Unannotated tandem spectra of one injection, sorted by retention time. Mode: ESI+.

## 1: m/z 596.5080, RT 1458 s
99.0406 2
280.2620 100
281.2657 15
282.2761 3
298.2739 89
299.2785 23
300.2795 4
340.2798 5
536.5055 29
537.5040 10

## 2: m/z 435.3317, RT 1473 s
93.0704 6
95.0519 5
107.0868 20
121.0667 9
133.0974 13
135.1235 7
137.0712 5
161.0982 23
179.1065 100
180.1075 12

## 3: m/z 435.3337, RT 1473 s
93.0686 15
107.0873 13
123.0417 5
133.0986 18
135.1148 15
151.1128 5
161.0965 30
162.1093 5
179.1058 100
180.1088 14

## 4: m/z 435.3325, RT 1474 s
107.0840 16
121.0681 10
133.1001 23
135.1134 12
161.0952 26
179.1083 100
180.1067 18
257.2448 4
275.2649 4
376.2683 4

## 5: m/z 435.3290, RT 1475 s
93.0706 10
107.0856 17
121.0627 8
133.1011 18
135.1231 7
153.0528 5
161.0999 28
179.1078 100
180.1113 17
197.1179 5

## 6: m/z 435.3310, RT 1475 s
93.0680 9
95.0866 4
107.0845 16
121.0623 11
133.0978 8
135.0903 6
135.1165 12
161.0987 21
179.1070 100
180.1074 13

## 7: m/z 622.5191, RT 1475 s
95.0437 4
280.2611 83
281.2688 17
282.2605 4
298.2714 100
299.2707 21
366.2383 4
562.5123 27
563.5176 12

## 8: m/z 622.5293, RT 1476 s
62.0570 6
181.1287 4
280.2636 100
281.2633 26
297.7151 4
298.2755 69
299.2798 7
340.2878 6
562.5238 27
563.5265 10

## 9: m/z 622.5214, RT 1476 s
62.0580 6
109.1025 8
280.2609 100
281.2643 20
298.2759 76
299.2720 14
299.3435 6
562.5183 30
563.5278 17
564.5318 5

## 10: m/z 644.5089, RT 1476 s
335.1797 98
584.4848 100

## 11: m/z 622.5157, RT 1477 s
280.2638 100
281.2682 23
298.2716 84
299.2791 18
299.3130 14
326.3138 5
340.2824 7
562.5204 29
562.6569 6
563.5315 12

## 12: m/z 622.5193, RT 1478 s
119.0931 6
280.2618 100
281.2657 22
298.2752 100
299.2896 20
308.3002 5
326.3009 7
562.5172 41
563.5170 13
564.5186 5

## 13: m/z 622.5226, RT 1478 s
280.2639 100
281.2634 20
298.2728 92
299.2793 21
308.2950 4
340.2874 4
562.5159 38
563.5183 15
564.5612 5
603.5308 4

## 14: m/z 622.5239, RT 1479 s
280.2623 100
281.2607 23
282.2752 5
298.2726 100
299.2745 19
308.2837 6
326.3069 7
340.2850 8
562.5222 34
563.5109 12

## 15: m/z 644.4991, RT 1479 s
281.1757 100

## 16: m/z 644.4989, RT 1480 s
333.2027 100

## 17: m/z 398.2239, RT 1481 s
121.0901 100

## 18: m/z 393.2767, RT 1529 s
218.1331 4
376.2570 100
376.4024 5
377.2632 21
378.2637 13

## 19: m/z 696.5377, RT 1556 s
636.5092 5
696.5419 100

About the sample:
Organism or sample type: Eremophila battii
Instrument: micrOTOF-Q II
Study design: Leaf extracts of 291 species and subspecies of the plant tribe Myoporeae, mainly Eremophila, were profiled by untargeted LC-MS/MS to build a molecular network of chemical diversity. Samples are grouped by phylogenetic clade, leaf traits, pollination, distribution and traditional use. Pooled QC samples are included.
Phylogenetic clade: h12
Material: leaf extract
Setting: eremean
Data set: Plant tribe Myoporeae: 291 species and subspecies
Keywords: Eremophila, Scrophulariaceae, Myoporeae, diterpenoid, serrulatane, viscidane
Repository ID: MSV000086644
